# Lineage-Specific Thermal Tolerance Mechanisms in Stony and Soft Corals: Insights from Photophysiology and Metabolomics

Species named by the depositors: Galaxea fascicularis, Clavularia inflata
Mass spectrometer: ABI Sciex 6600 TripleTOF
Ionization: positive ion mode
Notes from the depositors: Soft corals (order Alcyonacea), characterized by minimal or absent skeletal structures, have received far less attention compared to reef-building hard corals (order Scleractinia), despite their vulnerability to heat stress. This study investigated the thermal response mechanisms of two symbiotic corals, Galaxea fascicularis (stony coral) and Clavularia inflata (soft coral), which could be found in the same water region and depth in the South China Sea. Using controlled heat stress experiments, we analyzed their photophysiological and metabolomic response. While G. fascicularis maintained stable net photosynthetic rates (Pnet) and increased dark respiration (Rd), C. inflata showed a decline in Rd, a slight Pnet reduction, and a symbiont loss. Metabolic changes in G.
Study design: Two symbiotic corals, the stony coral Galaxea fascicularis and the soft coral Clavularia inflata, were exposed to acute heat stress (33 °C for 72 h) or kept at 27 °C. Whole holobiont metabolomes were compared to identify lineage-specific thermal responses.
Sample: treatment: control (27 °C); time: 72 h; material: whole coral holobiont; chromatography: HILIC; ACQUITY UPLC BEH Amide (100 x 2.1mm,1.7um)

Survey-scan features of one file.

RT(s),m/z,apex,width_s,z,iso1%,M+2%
67,402.394,1.8e6,7,-,-,-
67,134.081,1.7e6,4,-,-,-
67,249.185,1.6e6,5,-,-,-
67,438.224,1.4e6,5,-,-,-
67,161.096,1.4e6,6,-,-,-
67,303.268,1.4e6,3,-,-,-
67,175.087,1.3e6,10,-,-,-
67,187.108,1.1e6,3,-,-,-
68,123.055,3.6e6,5,-,-,-
68,195.123,3.0e6,7,-,-,-
68,293.211,2.7e6,7,-,-,-
68,359.220,2.2e6,9,-,-,-
68,413.155,2.1e6,15,-,-,-
68,276.269,1.9e6,16,-,-,-
68,724.573,1.7e6,13,1,53,-
68,283.206,1.4e6,9,-,-,-
68,394.136,1.4e6,4,-,-,-
68,213.164,1.4e6,6,-,-,-
68,117.070,1.1e6,9,-,-,-
68,450.187,1.1e6,8,-,-,-
68,438.334,4.4e6,9,-,-,-
68,421.308,4.3e6,9,-,-,-
68,608.257,2.0e6,26,-,-,-
68,587.560,1.7e6,19,-,-,-
68,492.349,1.5e6,5,-,-,-
68,806.615,1.5e6,13,-,-,-
68,799.562,1.5e6,7,-,-,-
68,302.220,1.4e6,9,-,-,-
68,269.226,1.2e6,7,-,-,-
69,813.577,5.7e6,6,1,45,-
69,378.166,4.2e6,8,-,-,-
69,530.493,2.8e6,13,-,-,-
69,448.320,2.3e6,13,-,-,-
69,507.370,2.2e6,6,2,50,-
69,293.161,2.1e6,9,-,-,-
69,549.508,1.9e6,11,-,-,-
69,450.335,1.7e6,9,-,-,-
69,750.549,1.4e6,13,-,-,-
69,572.540,1.3e6,11,-,-,-
69,320.230,1.1e6,5,-,-,-
70,155.010,1.3e7,10,-,-,-
70,710.557,1.3e7,13,1,53,13
70,429.274,9.7e6,9,1,25,-
70,369.264,3.4e6,5,-,-,-
70,380.264,2.6e6,11,-,-,-
70,451.329,2.5e6,9,-,-,-
70,880.575,2.3e6,22,-,-,-
70,728.568,1.6e6,11,1,55,-
70,345.242,1.5e6,4,-,-,-
70,451.256,1.3e6,7,-,-,-
70,638.440,1.3e6,7,-,-,-
70,769.278,1.2e6,17,-,-,-
70,410.303,5.0e6,9,-,-,-
70,374.363,4.0e6,7,-,-,-
71,84.056,6.9e6,101,-,-,-
71,548.504,4.3e6,14,-,-,-
71,454.364,3.9e6,19,1,29,-
71,427.353,3.2e6,19,-,-,-
71,491.848,2.8e6,6,-,-,-
71,415.259,2.4e6,9,-,-,-
71,166.098,2.0e6,79,-,-,-
71,982.689,1.8e6,5,-,-,-
71,85.051,1.7e6,56,-,-,-
71,180.113,1.3e6,14,-,-,-
71,531.497,1.2e6,9,-,-,-
71,352.150,1.2e6,4,-,-,-
71,590.462,1.2e6,5,-,-,-
72,124.087,1.3e7,79,-,-,-
72,306.134,6.3e6,7,1,19,-
72,577.450,4.2e6,13,-,-,-
72,493.354,2.2e6,7,2,43,-
72,529.383,1.7e6,6,-,-,-
72,443.166,1.1e6,5,-,-,-
72,107.060,1.1e6,5,-,-,-
72,878.569,1.1e7,28,1,58,-
72,593.276,6.1e6,6,1,40,-
72,308.117,1.2e6,7,-,-,-
72,600.436,1.1e6,9,-,-,-
73,696.541,5.7e6,13,-,-,-
73,396.287,1.9e6,10,-,-,-
73,516.478,1.4e6,11,-,-,-
73,140.082,1.4e6,12,-,-,-
73,173.107,1.1e6,8,-,-,-
74,346.332,6.6e6,7,1,21,-
74,154.123,3.3e6,91,-,-,-
74,488.214,2.6e6,13,-,-,-
74,614.403,1.5e6,10,-,-,-
74,529.883,1.3e6,4,-,-,-
74,163.087,1.1e6,56,-,-,-
74,576.447,1.3e7,11,-,-,-
74,598.429,1.2e7,13,1,36,-
74,379.261,1.1e7,11,-,-,-
74,355.248,5.5e6,7,1,22,-
74,85.040,3.3e6,98,-,-,-
74,85.076,3.0e6,101,-,-,-
74,513.861,2.6e6,6,2,47,-
74,135.067,2.5e6,102,-,-,-
74,534.488,2.2e6,12,-,-,-
74,508.327,1.7e6,7,-,-,-
74,158.071,1.3e6,17,-,-,-
74,556.348,1.2e6,5,-,-,-
74,290.211,1.2e6,7,-,-,-
74,110.060,1.2e6,12,-,-,-
74,401.243,1.2e6,3,-,-,-
74,578.453,1.1e6,6,-,-,-
75,522.374,1.2e7,7,2,69,-
75,239.149,4.6e6,7,-,-,-
75,363.252,3.0e6,17,-,-,-
75,697.545,2.7e6,14,1,36,-
75,583.225,1.1e6,14,-,-,-
76,164.093,3.2e6,58,-,-,-
76,947.823,1.1e6,4,-,-,-
76,277.180,4.5e6,7,-,-,-
76,151.123,2.4e6,73,-,-,-
76,272.258,1.6e6,9,-,-,-
76,178.098,1.3e6,30,-,-,-
77,256.263,5.5e6,9,1,20,-
77,760.608,2.1e6,8,1,51,-
77,206.091,1.4e6,12,-,-,-
77,152.118,1.1e6,12,-,-,-
78,400.415,8.7e6,9,1,30,-
78,584.414,6.0e6,12,1,34,-
78,185.092,5.8e6,7,-,-,-
78,333.129,4.1e6,8,-,-,-
78,512.188,3.6e6,15,1,31,-
78,782.508,2.3e6,12,1,50,-
78,515.367,2.1e6,5,-,-,-
78,784.525,2.1e6,13,1,46,-
78,398.399,1.6e6,8,-,-,-
78,813.299,1.1e6,45,-,-,-
78,562.431,5.1e6,11,1,40,-
78,429.150,2.7e6,12,-,-,-
78,758.593,2.0e6,7,-,-,-
78,384.383,1.6e6,10,-,-,-
78,207.124,1.5e6,51,-,-,-
78,154.098,1.4e6,8,-,-,-
79,565.244,2.3e6,7,-,-,-
79,551.396,1.6e6,4,-,-,-
79,648.258,1.2e6,5,-,-,-
79,285.242,1.2e6,13,-,-,-
79,85.048,1.1e6,11,-,-,-
80,734.593,1.2e7,7,1,52,23
80,74.060,4.3e6,36,-,-,-
80,919.792,3.1e6,7,1,49,-
80,126.091,1.6e6,75,-,-,-
80,127.058,1.6e6,14,-,-,-
80,544.387,1.0e7,7,-,-,-
80,732.578,5.4e6,7,1,51,-
80,370.368,3.1e6,10,-,-,-
80,586.371,2.3e6,12,-,-,-
80,354.373,1.4e6,3,-,-,-
80,525.219,1.3e6,13,-,-,-
80,286.310,1.2e6,4,-,-,-
80,273.185,1.1e6,4,-,-,-
80,396.140,1.0e6,7,-,-,-
81,127.039,1.4e6,7,-,-,-
81,436.208,1.1e6,4,-,-,-
82,144.066,9.0e6,17,-,-,-
82,88.514,3.4e6,7,-,-,-
82,125.071,3.0e6,89,-,-,-
82,187.072,2.0e6,12,-,-,-
82,905.776,1.9e6,6,1,67,-
82,535.874,1.6e6,6,-,-,-
82,162.998,1.4e6,13,-,-,-
82,573.408,1.3e6,7,-,-,-
82,560.416,1.2e6,7,-,-,-
82,109.029,1.2e6,9,-,-,-
82,544.889,6.5e6,9,2,40,-
82,710.594,1.5e6,7,-,-,-
82,534.400,1.4e6,13,-,-,-
82,191.154,1.3e6,26,-,-,-
82,291.195,1.2e6,11,-,-,-
82,660.252,1.0e6,10,-,-,-
83,706.562,2.7e6,7,-,-,-
83,891.760,2.2e6,4,-,-,-
83,215.103,1.6e6,46,-,-,-
83,596.413,1.2e6,7,-,-,-
83,97.029,1.1e6,13,-,-,-
84,123.092,5.9e6,94,-,-,-
84,283.175,2.4e6,8,-,-,-
84,990.577,1.6e6,22,1,54,-
84,140.082,1.4e6,36,-,-,-
84,537.378,1.4e6,8,-,-,-
84,165.091,1.2e6,9,-,-,-
84,1000.599,1.1e6,9,-,-,-
84,546.400,7.0e6,9,-,-,-
84,140.107,2.9e6,77,-,-,-
84,127.073,1.6e6,63,-,-,-
84,458.177,1.4e6,26,-,-,-
84,291.272,1.2e6,20,-,-,-
86,335.222,1.4e7,10,1,22,-
86,299.201,5.3e6,9,1,30,-
86,568.382,2.8e6,11,1,43,-
86,207.138,1.9e6,6,-,-,-
86,979.538,2.8e6,27,1,57,-
86,556.382,2.4e6,12,-,-,-
86,316.321,1.9e6,4,-,-,-
86,684.578,1.3e6,5,-,-,-
86,186.103,1.2e6,36,-,-,-
86,414.187,1.0e6,13,-,-,-
